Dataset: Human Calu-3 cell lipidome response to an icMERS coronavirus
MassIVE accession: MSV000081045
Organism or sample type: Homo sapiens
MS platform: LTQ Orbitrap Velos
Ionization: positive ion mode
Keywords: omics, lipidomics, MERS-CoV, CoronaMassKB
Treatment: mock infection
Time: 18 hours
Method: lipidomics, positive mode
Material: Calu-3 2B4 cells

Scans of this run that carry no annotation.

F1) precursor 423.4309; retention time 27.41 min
{"ms2": [[140.0303, 100], [405.3754, 46], [406.3306, 7], [140.9680, 5], [377.3663, 5], [363.3820, 3], [301.1853, 3], [348.8182, 3], [387.3708, 2], [367.2963, 2], [307.3687, 2], [253.2993, 2], [379.3491, 2], [151.0640, 2], [380.4275, 2], [378.3668, 2], [339.1569, 1], [223.1680, 1]]}

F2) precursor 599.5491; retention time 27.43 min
{"ms2": [[582.4163, 100], [539.4202, 51], [581.5936, 44], [515.3281, 42], [580.8214, 30], [541.4592, 28], [513.6048, 25], [583.4252, 23], [393.3580, 21], [542.3195, 21], [499.3539, 20], [591.1523, 20], [239.2457, 20], [555.2581, 18], [557.2991, 18], [317.3218, 18], [497.2272, 17], [295.3312, 17]]}

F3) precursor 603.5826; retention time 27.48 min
{"ms2": [[308.3182, 100], [545.4159, 48], [296.2544, 40], [586.5208, 19], [491.5350, 16], [291.1629, 14], [585.5435, 13], [517.4545, 11], [543.3810, 8], [518.3149, 8], [587.4197, 7], [309.2146, 6], [499.4970, 6], [379.2478, 6], [273.2639, 5], [568.8704, 5], [421.2569, 5], [265.0111, 5]]}

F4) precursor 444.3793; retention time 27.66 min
{"ms2": [[300.3212, 100], [427.3856, 94], [429.1769, 77], [426.4720, 75], [311.1409, 38], [340.2640, 32], [188.1187, 26], [384.2836, 25], [388.2591, 23], [359.2238, 21], [386.2125, 19], [385.3276, 15], [362.0826, 13], [408.8671, 12], [399.3060, 12], [327.3321, 12], [360.0656, 11], [237.1651, 11]]}

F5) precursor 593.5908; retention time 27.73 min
{"ms2": [[298.2860, 100], [584.8866, 75], [297.3296, 58], [296.2385, 46], [585.5282, 37], [575.5403, 36], [510.3796, 34], [576.5933, 11], [458.8912, 8], [301.2215, 6], [392.2915, 6], [340.0493, 5], [393.3843, 5], [577.4987, 5], [506.2803, 5], [534.4944, 5], [535.4455, 5], [509.3095, 5]]}

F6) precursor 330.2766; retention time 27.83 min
{"ms2": [[312.2889, 100], [313.2791, 89], [270.2274, 17], [252.9048, 10], [229.2121, 7], [175.0171, 6], [302.2418, 4], [254.1145, 4], [246.0342, 4], [295.2686, 3], [209.1002, 3], [217.1955, 3], [149.0121, 3], [268.2072, 2], [207.2358, 2], [157.1451, 2], [130.0273, 2], [255.0705, 2]]}

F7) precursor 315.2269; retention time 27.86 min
{"ms2": [[315.2276, 100], [297.3351, 59], [296.3317, 23], [117.0698, 2], [284.2668, 1], [97.1010, 1], [298.3158, 1], [185.8215, 1], [257.8872, 1]]}

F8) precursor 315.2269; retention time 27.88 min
{"ms2": [[297.3074, 100], [298.3078, 3], [117.0664, 3], [284.2303, 2], [231.2017, 1], [273.2277, 1], [217.1523, 1], [219.1050, 1]]}

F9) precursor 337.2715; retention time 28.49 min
{"ms2": [[337.2696, 100], [307.3530, 55], [319.3185, 48], [281.2838, 16], [320.3484, 11], [283.2913, 10], [309.3824, 7], [264.2240, 7], [279.1030, 7], [123.1192, 7], [95.0766, 5], [97.0959, 5], [197.1560, 5], [225.1941, 5], [239.2382, 5], [151.0139, 4], [295.2497, 4], [81.0053, 4]]}

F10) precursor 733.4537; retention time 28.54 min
{"ms2": [[716.5550, 100], [184.0427, 93], [715.5718, 59], [675.5799, 31], [698.3896, 31], [673.4351, 26], [648.3200, 26], [649.2388, 21], [688.4581, 20], [185.0718, 18], [613.4995, 18], [614.6552, 17], [525.3524, 16], [651.4125, 16], [670.4715, 14], [604.5838, 14], [697.3943, 13], [483.3350, 12]]}

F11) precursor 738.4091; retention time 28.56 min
{"ms2": [[548.4020, 100], [549.4205, 20], [720.5131, 12], [721.4993, 6], [213.0978, 5], [532.4173, 4], [646.2703, 3], [695.2491, 3], [530.3303, 2], [664.7421, 2], [653.9463, 2], [729.7933, 2], [696.4897, 2], [675.4635, 2], [650.7302, 2], [693.6381, 2], [704.0530, 2], [680.5504, 2]]}

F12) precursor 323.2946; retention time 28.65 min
{"ms2": [[109.1012, 100], [123.1169, 88], [137.1328, 71], [95.0853, 69], [151.1484, 63], [305.2844, 46], [113.0597, 42], [165.1641, 32], [155.1069, 29], [97.1012, 28], [137.0957, 25], [179.1794, 25], [111.1169, 23], [179.1436, 23], [277.2887, 22], [127.0757, 21], [121.1014, 21], [151.1119, 21]]}
